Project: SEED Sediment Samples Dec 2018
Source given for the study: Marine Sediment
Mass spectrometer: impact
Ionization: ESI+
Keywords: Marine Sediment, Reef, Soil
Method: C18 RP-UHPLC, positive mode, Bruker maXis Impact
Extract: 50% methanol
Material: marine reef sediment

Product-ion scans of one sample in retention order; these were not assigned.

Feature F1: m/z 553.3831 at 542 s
90.9759 <6>
158.9647 <20>
216.9241 <7>
242.8434 <9>
550.6313 <34>
551.3951 <8>
551.6343 <14>
553.3826 <999>

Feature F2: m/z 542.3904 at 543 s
115.1121 <124>
158.9613 <68>
173.1523 <107>
184.8888 <75>
200.9515 <999>
226.9481 <113>
252.8777 <167>
256.2646 <141>
311.2997 <61>
336.9302 <87>
362.8495 <63>
540.5326 <83>

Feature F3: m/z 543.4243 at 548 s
64.9773 <13>
158.9660 <9>
184.8841 <9>
200.9510 <122>
201.9561 <12>
216.9207 <13>
226.8758 <12>
226.9504 <17>
284.2676 <7>
284.8118 <7>
320.8577 <7>
336.9306 <8>
540.5381 <7>
541.5412 <10>
543.4237 <999>

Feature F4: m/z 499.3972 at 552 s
90.9753 <74>
158.9644 <227>
182.8934 <26>
184.8874 <55>
226.8785 <26>
226.9525 <154>
252.8816 <48>
499.3972 <999>

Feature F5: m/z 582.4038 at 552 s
184.8896 <12>
242.8465 <8>
252.8765 <20>
310.8350 <8>
582.4028 <999>

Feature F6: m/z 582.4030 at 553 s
184.8866 <11>
200.9523 <6>
242.8462 <7>
252.8783 <11>
582.4032 <999>

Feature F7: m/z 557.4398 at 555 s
90.9761 <58>
158.9636 <63>
184.8896 <39>
216.9227 <120>
218.9193 <31>
226.9539 <84>
242.8425 <20>
284.8144 <37>
554.8622 <22>
557.4412 <999>

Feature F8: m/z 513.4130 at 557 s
80.9490 <21>
128.9567 <23>
184.8894 <65>
228.2308 <44>
242.8487 <60>
256.2634 <268>
257.2675 <81>
283.2634 <265>
284.2700 <69>
513.4131 <999>

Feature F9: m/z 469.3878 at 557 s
184.8899 <34>
200.9507 <113>
469.3867 <999>

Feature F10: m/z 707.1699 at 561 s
158.9636 <5>
200.9519 <28>
216.9244 <6>
226.9509 <21>
336.9296 <5>
355.0687 <7>
707.1703 <999>

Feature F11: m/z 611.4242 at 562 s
80.9499 <7>
90.9745 <9>
158.9625 <20>
200.9520 <148>
216.9222 <16>
336.9279 <31>
611.4242 <999>

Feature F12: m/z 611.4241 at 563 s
200.9517 <122>
216.9230 <5>
226.9508 <7>
336.9273 <8>
611.4243 <999>

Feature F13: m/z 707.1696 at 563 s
158.9644 <53>
174.9518 <27>
200.9514 <230>
218.9180 <26>
226.9496 <134>
232.9092 <39>
242.9415 <31>
310.9262 <33>
336.9257 <46>
357.0653 <24>
368.8813 <27>
378.8246 <29>
378.9179 <28>
707.1701 <999>

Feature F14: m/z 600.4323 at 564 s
64.9780 <100>
90.9761 <69>
158.9637 <187>
173.1529 <321>
184.8883 <74>
190.9232 <83>
200.9516 <999>
226.9529 <239>
231.1939 <56>
284.8143 <70>
326.8964 <108>
336.9298 <57>
369.2616 <85>
396.8878 <61>
543.3941 <62>

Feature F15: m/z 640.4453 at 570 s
80.9456 <33>
90.9757 <41>
158.9640 <63>
174.9517 <51>
200.9513 <192>
216.9204 <34>
226.9499 <86>
242.8407 <37>
252.8781 <38>
283.2623 <101>
310.8316 <39>
311.2904 <104>
370.7832 <35>
638.6124 <62>
640.4451 <999>

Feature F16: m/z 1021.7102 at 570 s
90.9783 <65>
158.9635 <242>
200.9534 <117>
216.9177 <75>
226.9518 <427>
227.9546 <48>
284.9161 <41>
310.9257 <57>
352.8948 <41>
378.9131 <78>
430.9173 <43>
478.8596 <41>
488.8747 <43>
514.8783 <48>
1021.7084 <999>

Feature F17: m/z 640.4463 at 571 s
90.9785 <8>
158.9641 <32>
184.8872 <11>
200.9512 <64>
226.9512 <34>
242.9435 <11>
252.8763 <11>
283.2641 <49>
311.2921 <19>
312.2953 <8>
312.8339 <12>
320.8563 <8>
378.9122 <8>
637.1435 <59>
638.1450 <81>
638.5984 <19>
640.4454 <999>

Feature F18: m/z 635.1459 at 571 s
90.9768 <44>
136.0837 <21>
158.9644 <175>
200.9522 <42>
216.9234 <35>
226.8748 <40>
226.9520 <357>
252.8772 <21>
283.2642 <62>
294.8652 <79>
294.9367 <26>
311.2943 <63>
362.8498 <45>
633.1580 <61>
633.4129 <47>
635.1462 <999>

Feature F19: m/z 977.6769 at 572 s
140.0672 <15>
158.9629 <77>
200.9522 <46>
216.9203 <42>
226.9520 <155>
294.9382 <19>
336.9268 <37>
362.9268 <38>
368.8854 <15>
378.9113 <26>
430.9114 <48>
436.8784 <19>
472.9046 <11>
498.9029 <16>
504.8583 <12>
540.8831 <14>
572.8521 <22>
582.7993 <12>
977.6787 <999>

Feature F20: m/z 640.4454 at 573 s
90.9759 <6>
158.9637 <10>
200.9508 <19>
283.2644 <8>
311.2950 <10>
640.4449 <999>

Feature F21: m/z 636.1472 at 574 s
90.9762 <103>
158.9639 <367>
174.9525 <41>
184.8897 <76>
200.9512 <75>
216.9236 <119>
226.8755 <118>
226.9507 <999>
227.9550 <61>
283.2627 <189>
294.8615 <96>
310.8326 <41>
311.2991 <75>
362.8568 <78>
362.9255 <51>
633.1551 <218>
633.4487 <84>
633.9196 <52>
634.1538 <111>
636.1500 <116>

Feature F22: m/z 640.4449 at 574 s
200.9512 <20>
283.2622 <9>
311.2967 <12>
640.4445 <999>

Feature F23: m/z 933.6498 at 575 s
158.9634 <41>
200.9520 <41>
216.9239 <16>
226.9518 <137>
294.9427 <22>
320.8626 <21>
336.9257 <16>
388.8573 <14>
394.8871 <16>
430.9210 <15>
456.8444 <24>
462.8815 <14>
514.8933 <10>
524.8293 <22>
530.8543 <10>
582.8796 <11>
933.6493 <999>

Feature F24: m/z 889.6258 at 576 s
158.9646 <11>
200.9525 <7>
216.9229 <13>
218.9189 <7>
226.9505 <31>
227.2036 <6>
352.9006 <6>
378.9136 <6>
889.6237 <999>

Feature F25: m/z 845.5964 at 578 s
158.9634 <5>
200.9515 <14>
226.9517 <12>
336.9308 <10>
845.5981 <999>

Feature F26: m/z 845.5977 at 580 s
90.9742 <10>
158.9629 <18>
174.9534 <6>
200.9510 <37>
216.9221 <12>
226.9500 <46>
232.9113 <6>
310.9260 <11>
336.9298 <15>
368.8864 <19>
370.8877 <10>
378.8242 <6>
378.9159 <9>
404.9162 <7>
436.8705 <11>
446.8977 <7>
504.8564 <8>
514.8947 <5>
640.8289 <6>
843.5835 <8>
844.0807 <7>
845.5974 <999>

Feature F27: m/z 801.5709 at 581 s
158.9639 <7>
200.9523 <7>
226.9501 <16>
801.5710 <999>

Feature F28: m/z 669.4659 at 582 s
90.9763 <8>
132.9849 <7>
158.9648 <44>
190.9212 <14>
200.9514 <93>
216.9210 <20>
226.9511 <50>
311.2892 <12>
326.8973 <13>
336.9244 <11>
362.9223 <10>
378.9126 <7>
667.4468 <8>
669.4666 <999>

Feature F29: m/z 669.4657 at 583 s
90.9758 <14>
158.9645 <20>
200.9519 <42>
226.9519 <38>
311.2974 <7>
326.9169 <5>
669.4664 <999>

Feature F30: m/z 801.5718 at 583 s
90.9742 <62>
158.9636 <260>
190.9241 <62>
200.9519 <501>
216.9214 <223>
218.9203 <68>
226.9516 <629>
264.9285 <56>
326.8994 <71>
336.9267 <222>
362.9253 <133>
394.8847 <96>
430.9070 <50>
530.8585 <63>
801.5675 <999>

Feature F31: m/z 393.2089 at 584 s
90.9743 <68>
132.9854 <47>
158.9644 <140>
391.1929 <58>
393.2096 <999>

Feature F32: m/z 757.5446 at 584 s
158.9636 <9>
200.9529 <7>
216.9216 <14>
218.9182 <6>
226.9516 <30>
757.5446 <999>

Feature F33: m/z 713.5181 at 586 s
200.9519 <6>
216.9239 <5>
226.9511 <8>
713.5184 <999>

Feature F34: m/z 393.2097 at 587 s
90.9768 <71>
158.9616 <91>
184.8913 <48>
391.1890 <47>
393.2098 <999>

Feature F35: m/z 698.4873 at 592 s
90.9757 <35>
158.9641 <98>
200.9548 <65>
216.9205 <19>
218.9176 <46>
226.9515 <304>
232.9115 <17>
294.9372 <22>
362.9279 <35>
430.9191 <14>
698.4864 <999>

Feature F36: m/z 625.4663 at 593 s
158.9642 <17>
216.9232 <22>
226.9510 <26>
475.9929 <11>
477.9896 <12>
540.0070 <34>
558.0164 <12>
622.0300 <250>
623.0315 <70>
625.4659 <999>

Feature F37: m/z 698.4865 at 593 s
158.9630 <30>
200.9513 <17>
216.9214 <13>
218.9206 <10>
226.9509 <168>
232.9138 <8>
294.9378 <11>
362.9270 <24>
698.4871 <999>

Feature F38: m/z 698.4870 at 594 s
90.9774 <8>
158.9644 <39>
200.9532 <24>
218.9206 <11>
226.9520 <101>
294.9396 <9>
362.9268 <11>
394.8937 <5>
698.4873 <999>

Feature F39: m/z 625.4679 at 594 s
158.9641 <62>
216.9226 <73>
226.9506 <120>
540.0093 <118>
558.0214 <43>
622.0294 <999>
623.0330 <220>
625.4659 <306>

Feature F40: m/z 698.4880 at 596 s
90.9768 <7>
158.9627 <30>
200.9529 <25>
216.9216 <9>
218.9202 <7>
226.9518 <106>
232.9129 <6>
362.9227 <7>
698.4866 <999>

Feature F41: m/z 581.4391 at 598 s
158.9632 <28>
174.9536 <28>
182.8944 <23>
184.8881 <47>
190.9260 <23>
200.9529 <28>
216.9213 <70>
226.9521 <27>
252.8785 <97>
309.3253 <24>
310.8293 <30>
579.3560 <25>
581.4404 <999>

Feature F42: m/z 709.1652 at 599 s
158.9648 <126>
200.9522 <999>
201.9555 <78>
216.9232 <208>
218.9161 <60>
226.9524 <239>
232.9134 <102>
268.9437 <50>
308.8368 <56>
310.9291 <133>
311.0074 <52>
336.9272 <121>
352.9025 <52>
368.8881 <91>
378.9106 <57>
404.9140 <53>
436.8748 <83>
446.9043 <69>
707.1627 <220>
707.4670 <99>
709.1684 <484>

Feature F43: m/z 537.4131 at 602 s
64.9772 <53>
80.9464 <63>
158.9618 <73>
184.8908 <46>
200.9517 <999>
201.9553 <83>
216.9230 <176>
226.9530 <81>
256.2630 <346>
282.2803 <186>
283.2690 <129>
284.2940 <217>
311.2953 <269>
336.9254 <84>
537.4124 <930>

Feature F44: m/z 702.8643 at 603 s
90.9759 <98>
158.9627 <202>
200.9530 <108>
226.9517 <999>
227.9537 <46>
362.8528 <50>
362.9286 <107>
430.9137 <83>

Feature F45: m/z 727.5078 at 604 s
90.9760 <10>
140.0674 <7>
158.9630 <23>
184.8897 <7>
200.9542 <28>
216.9225 <27>
218.9179 <19>
226.9510 <78>
228.9604 <6>
252.8753 <16>
294.9355 <11>
320.8641 <15>
352.9198 <9>
388.8469 <16>
420.8888 <7>
456.8372 <11>
685.4382 <34>
686.4459 <8>
727.5081 <999>

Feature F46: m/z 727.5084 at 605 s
90.9760 <16>
158.9637 <30>
200.9511 <23>
216.9214 <34>
218.9183 <10>
226.9520 <51>
252.8766 <12>
254.8785 <6>
320.8644 <17>
336.9257 <5>
352.8975 <13>
362.9336 <6>
394.8834 <6>
456.8402 <8>
685.4352 <14>
686.4360 <8>
687.4525 <6>
727.5081 <999>

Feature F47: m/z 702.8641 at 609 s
90.9769 <111>
158.9643 <237>
200.9507 <78>
216.9221 <47>
226.9511 <999>
227.9568 <45>
294.9409 <45>
336.9242 <49>
362.9261 <166>
430.9152 <56>

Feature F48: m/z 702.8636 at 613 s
158.9631 <236>
200.9506 <97>
226.9514 <999>
227.9544 <66>
362.9248 <128>
430.9168 <63>

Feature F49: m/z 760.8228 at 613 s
90.9763 <76>
158.9639 <152>
200.9510 <83>
216.9225 <439>
218.9180 <124>
226.9511 <999>
227.9549 <41>
294.9354 <57>
352.8964 <250>
354.8941 <110>
362.9241 <118>
420.8834 <119>
422.8806 <65>
488.8813 <43>
757.0293 <236>
757.5283 <310>
758.0311 <187>
758.5327 <46>

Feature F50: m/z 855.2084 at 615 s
90.9767 <60>
158.9631 <71>
174.9523 <51>
200.9517 <109>
216.9217 <90>
218.9225 <25>
226.9515 <283>
227.9553 <31>
243.9399 <23>
294.9362 <28>
310.9271 <186>
320.8624 <56>
336.9286 <32>
362.9254 <26>
378.9159 <204>
404.9099 <24>
412.8569 <29>
420.8861 <27>
446.9044 <70>
514.8881 <89>
582.8745 <53>
855.2087 <999>

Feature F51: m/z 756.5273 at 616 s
64.9781 <8>
90.9762 <14>
158.9635 <67>
200.9537 <32>
216.9230 <113>
218.9199 <22>
226.9512 <169>
227.9543 <7>
294.9391 <10>
336.9256 <15>
352.8968 <40>
362.9296 <29>
420.8865 <38>
430.9134 <14>
756.5287 <999>

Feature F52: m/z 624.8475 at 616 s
90.9763 <56>
158.9635 <117>
216.9215 <131>
218.9198 <41>
226.9503 <155>
477.9859 <48>
540.0056 <137>
622.0292 <999>
623.0361 <159>

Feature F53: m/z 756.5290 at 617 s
90.9757 <23>
158.9637 <47>
200.9517 <40>
216.9211 <132>
218.9175 <39>
226.9508 <196>
294.9397 <15>
336.9276 <20>
352.8977 <51>
362.9223 <29>
420.8820 <28>
430.9163 <8>
712.3907 <9>
713.3872 <8>
756.5279 <999>

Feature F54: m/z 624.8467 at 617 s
158.9634 <113>
216.9220 <135>
218.9191 <53>
226.9508 <233>
477.9912 <50>
540.0035 <139>
558.0182 <43>
622.0286 <999>
623.0330 <193>

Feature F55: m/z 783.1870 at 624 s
90.9772 <137>
158.9637 <336>
200.9518 <205>
216.9214 <398>
218.9164 <106>
226.9513 <790>
284.9105 <72>
310.9279 <285>
320.8691 <70>
352.8980 <160>
362.9270 <110>
378.8342 <68>
378.9173 <218>
388.8464 <94>
394.8908 <119>
446.8048 <73>
446.9109 <98>
514.8850 <89>
781.1913 <121>
783.1854 <999>

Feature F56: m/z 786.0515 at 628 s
90.9749 <27>
158.9634 <75>
174.9536 <15>
200.9522 <54>
216.9231 <90>
218.9212 <18>
226.9499 <122>
242.9408 <21>
310.9279 <50>
336.9290 <14>
352.9029 <18>
362.9303 <27>
378.9149 <74>
379.9255 <16>
420.8953 <23>
446.9028 <20>
514.8909 <26>
536.8140 <16>
783.1820 <43>
784.2036 <16>
784.5364 <15>
786.0518 <999>

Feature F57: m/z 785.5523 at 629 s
90.9781 <15>
158.9630 <69>
174.9517 <40>
200.9532 <73>
216.9228 <48>
218.9215 <29>
226.9508 <178>
242.9411 <23>
294.9342 <18>
310.9257 <76>
320.8653 <44>
336.9244 <15>
352.8973 <22>
362.9207 <18>
378.9146 <71>
410.8535 <17>
446.8134 <14>
446.9007 <33>
514.8879 <16>
782.1935 <43>
783.1871 <44>
785.5496 <999>

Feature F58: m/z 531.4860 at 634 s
90.9766 <94>
158.9638 <185>
190.9221 <50>
200.9515 <235>
201.9586 <25>
216.9202 <19>
226.9512 <143>
326.9014 <16>
528.3998 <17>
531.4868 <999>

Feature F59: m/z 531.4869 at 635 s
90.9762 <234>
158.9640 <399>
200.9516 <427>
226.9525 <178>
531.4875 <999>

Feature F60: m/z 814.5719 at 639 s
90.9758 <42>
158.9640 <73>
200.9507 <235>
206.8946 <21>
216.9214 <207>
218.9184 <36>
226.9508 <273>
294.9374 <28>
326.8969 <21>
336.9266 <115>
342.8834 <26>
352.8984 <62>
362.9281 <23>
378.9121 <21>
404.9124 <50>
410.8534 <59>
420.8858 <53>
430.9193 <21>
472.9060 <32>
478.8443 <26>
598.8469 <21>
814.5710 <999>

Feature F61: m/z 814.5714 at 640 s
90.9751 <46>
158.9642 <90>
200.9522 <260>
201.9540 <18>
206.8964 <27>
216.9210 <157>
218.9206 <63>
226.9512 <270>
336.9271 <224>
342.8691 <44>
352.9019 <93>
362.9235 <41>
404.9120 <80>
410.8631 <61>
420.8878 <39>
472.9095 <44>
478.8435 <28>
540.8809 <20>
814.5721 <999>

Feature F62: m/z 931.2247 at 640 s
90.9764 <62>
158.9629 <280>
200.9516 <150>
216.9222 <270>
218.9205 <116>
226.9516 <999>
294.9406 <74>
326.8937 <128>
336.9249 <79>
352.8940 <188>
354.8985 <76>
362.9268 <145>
384.8593 <56>
394.8852 <87>
420.8834 <217>
422.8828 <131>
430.9153 <75>
530.8618 <56>
556.8624 <77>
588.8154 <61>
929.2244 <888>
931.2245 <580>

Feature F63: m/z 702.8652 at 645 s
90.9766 <62>
158.9639 <245>
200.9515 <61>
216.9220 <52>
226.9510 <999>
362.9258 <131>
